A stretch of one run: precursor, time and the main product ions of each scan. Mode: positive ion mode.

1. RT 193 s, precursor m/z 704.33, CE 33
686.28  100
685.68  13
654.46  6
542.37  22
524.30  46
492.41  3

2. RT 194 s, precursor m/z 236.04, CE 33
219.15  16
218.11  100

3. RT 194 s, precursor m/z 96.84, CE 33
96.89  100
94.80  1

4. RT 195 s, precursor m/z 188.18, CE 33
169.97  100

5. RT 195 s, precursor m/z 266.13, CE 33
231.10  100

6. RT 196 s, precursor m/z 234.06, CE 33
217.14  100

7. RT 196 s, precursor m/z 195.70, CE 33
181.78  5
179.08  2
177.94  4
176.99  7
167.18  3
164.09  100
163.22  21

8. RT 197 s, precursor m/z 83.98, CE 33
83.82  100
82.83  2

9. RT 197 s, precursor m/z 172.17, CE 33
155.07  100
154.20  9
153.12  5
88.85  5

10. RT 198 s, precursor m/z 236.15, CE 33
218.67  12
159.00  100

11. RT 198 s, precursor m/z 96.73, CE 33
97.03  100
95.93  81

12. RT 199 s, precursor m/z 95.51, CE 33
95.97  100
94.96  64

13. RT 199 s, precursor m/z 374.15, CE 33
357.14  5
356.31  3
338.96  100
321.05  38
320.41  12
303.09  14
266.21  8
249.11  15
248.15  7
243.17  9
234.87  9
230.94  16
230.24  3
217.15  19
199.01  9
194.91  11
188.99  5
175.14  2
171.11  5
157.05  4
145.02  3
126.92  29

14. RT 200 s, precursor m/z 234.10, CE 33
217.06  100

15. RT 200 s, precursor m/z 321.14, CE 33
303.03  24
302.19  3
182.02  100

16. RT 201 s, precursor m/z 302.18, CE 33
284.90  100
267.33  2
249.05  5
230.99  5
189.13  3
180.15  3
162.86  10
145.02  2

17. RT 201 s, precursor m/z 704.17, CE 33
686.23  100
654.47  4
542.38  6
524.20  43
492.36  3

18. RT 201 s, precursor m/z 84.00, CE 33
83.81  100

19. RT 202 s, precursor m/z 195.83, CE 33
181.80  5
178.08  3
177.05  3
163.97  100
163.26  16

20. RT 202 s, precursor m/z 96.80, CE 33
96.91  100
95.89  99

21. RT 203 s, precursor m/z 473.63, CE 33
455.26  5
375.32  5
262.31  2
164.15  7
163.06  100

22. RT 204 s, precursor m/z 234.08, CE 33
217.06  100

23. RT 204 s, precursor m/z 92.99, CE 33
92.94  100
74.70  3
60.88  47

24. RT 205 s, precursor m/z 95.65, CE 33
95.90  100
94.94  55

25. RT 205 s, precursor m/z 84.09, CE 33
83.82  100
82.79  2

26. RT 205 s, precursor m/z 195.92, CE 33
181.65  5
177.99  3
176.97  8
163.96  100
163.12  10

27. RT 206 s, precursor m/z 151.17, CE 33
150.90  30
124.01  34
122.99  100

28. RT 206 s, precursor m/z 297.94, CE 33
284.09  3
283.45  3
280.86  71
280.10  10
279.31  13
266.00  9
265.01  5
263.00  100
261.11  2
253.06  2
251.02  2
236.83  3
234.98  2
165.09  11

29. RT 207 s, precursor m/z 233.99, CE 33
217.11  100
150.96  14

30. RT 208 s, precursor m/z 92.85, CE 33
92.82  100
75.12  4
73.99  1
60.79  13
60.10  1

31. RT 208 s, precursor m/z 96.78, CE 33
96.82  95
95.90  100

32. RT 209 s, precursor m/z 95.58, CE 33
95.90  100
94.92  60

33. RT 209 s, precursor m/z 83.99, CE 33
83.86  100
82.88  3

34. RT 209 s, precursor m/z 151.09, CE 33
151.12  39
132.99  6
131.96  4
124.04  10
123.02  100
122.22  15

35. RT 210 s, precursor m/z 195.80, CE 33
181.88  4
178.07  3
177.13  3
163.90  100
163.19  18

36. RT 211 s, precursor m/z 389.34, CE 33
372.40  43
371.41  75
370.54  7
344.30  9
343.28  16
342.54  3
326.40  26
325.35  45
324.44  3
314.25  33
313.32  100
312.50  10

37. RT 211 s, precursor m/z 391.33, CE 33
374.39  3
373.41  23
372.34  100
345.35  4
344.22  16
343.43  3
327.47  11
326.38  37
325.52  10
315.29  12
314.32  73
313.29  36
149.10  4

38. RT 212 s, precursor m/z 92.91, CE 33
92.87  100
74.81  2
73.89  2
60.94  31
59.97  1

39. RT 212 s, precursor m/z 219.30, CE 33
201.30  14
200.25  100
174.11  6
105.94  21
101.96  16
87.85  21
70.01  5

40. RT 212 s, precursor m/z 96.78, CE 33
96.81  100
69.09  1
67.91  1

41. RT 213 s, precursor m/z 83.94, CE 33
83.85  100
82.96  4

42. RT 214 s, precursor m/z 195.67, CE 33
181.87  5
178.09  5
177.04  4
163.87  100
163.09  20

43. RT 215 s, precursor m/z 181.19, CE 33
163.08  3
162.03  4
160.93  2
135.97  3
135.03  33
134.04  100
133.04  52
132.18  4

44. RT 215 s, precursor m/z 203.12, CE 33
185.96  2
185.08  21
184.00  4
167.96  3
160.06  15
158.83  100
156.01  2

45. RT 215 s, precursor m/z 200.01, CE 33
182.06  100
181.16  4

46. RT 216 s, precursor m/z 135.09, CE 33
135.07  100
89.01  2

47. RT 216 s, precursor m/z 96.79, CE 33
96.93  100
73.93  2

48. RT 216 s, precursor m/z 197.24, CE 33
180.90  7
180.13  95
179.05  45
178.12  21
169.07  3
168.00  12
166.15  15
165.02  36
164.08  100
162.99  75
155.17  6
154.29  3
153.47  3
150.05  3
148.98  3
143.10  2
139.07  3
137.92  2
135.96  4
135.10  3

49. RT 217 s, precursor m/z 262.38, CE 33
244.20  11
201.16  14
200.11  100

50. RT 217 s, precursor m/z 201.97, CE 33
202.11  3
185.09  35
183.99  100
183.03  20
175.71  2
173.33  4
172.30  3
170.11  6
169.13  16
167.02  3
165.94  2
159.08  9
158.00  56
157.28  10
156.09  10
155.15  8
112.06  2
101.92  6

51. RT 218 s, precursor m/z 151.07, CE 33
151.14  31
133.02  3
132.17  2
123.95  11
123.02  100
122.00  17

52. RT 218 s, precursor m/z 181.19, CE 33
162.88  4
161.91  3
160.92  2
135.04  27
133.98  100
133.04  63
132.02  5

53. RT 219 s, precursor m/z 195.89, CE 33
181.98  3
179.11  3
178.12  4
177.12  4
163.90  100
162.96  24
134.13  3

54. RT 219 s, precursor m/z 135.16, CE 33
134.95  100
88.95  13

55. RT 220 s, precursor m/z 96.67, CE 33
96.86  83
95.87  100

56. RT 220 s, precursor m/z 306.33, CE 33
288.03  3
245.26  13
244.29  100

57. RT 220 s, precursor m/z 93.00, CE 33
93.01  100
60.83  16
59.76  1

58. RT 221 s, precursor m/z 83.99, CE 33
83.89  100
83.09  5

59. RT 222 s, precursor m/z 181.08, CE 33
164.00  2
162.92  12
162.03  5
160.96  2
149.04  3
135.03  22
133.98  100
132.98  70
132.01  7

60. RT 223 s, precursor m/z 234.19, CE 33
217.11  100
216.29  10
215.21  2
186.24  11
121.98  3
104.97  9

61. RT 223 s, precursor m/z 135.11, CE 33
134.94  100
117.07  1
115.93  1
106.99  1
102.88  1
88.99  39

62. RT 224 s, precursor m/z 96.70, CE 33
96.97  81
95.86  100

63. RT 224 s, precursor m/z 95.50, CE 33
95.74  100
94.87  53

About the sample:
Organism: Nicotiana tabacum
Method: LC-MS positive ion mode, Thermo LTQ
Material: leaf
Strain: White Burley
Project: M-CMV infected Nicotiana tabacum
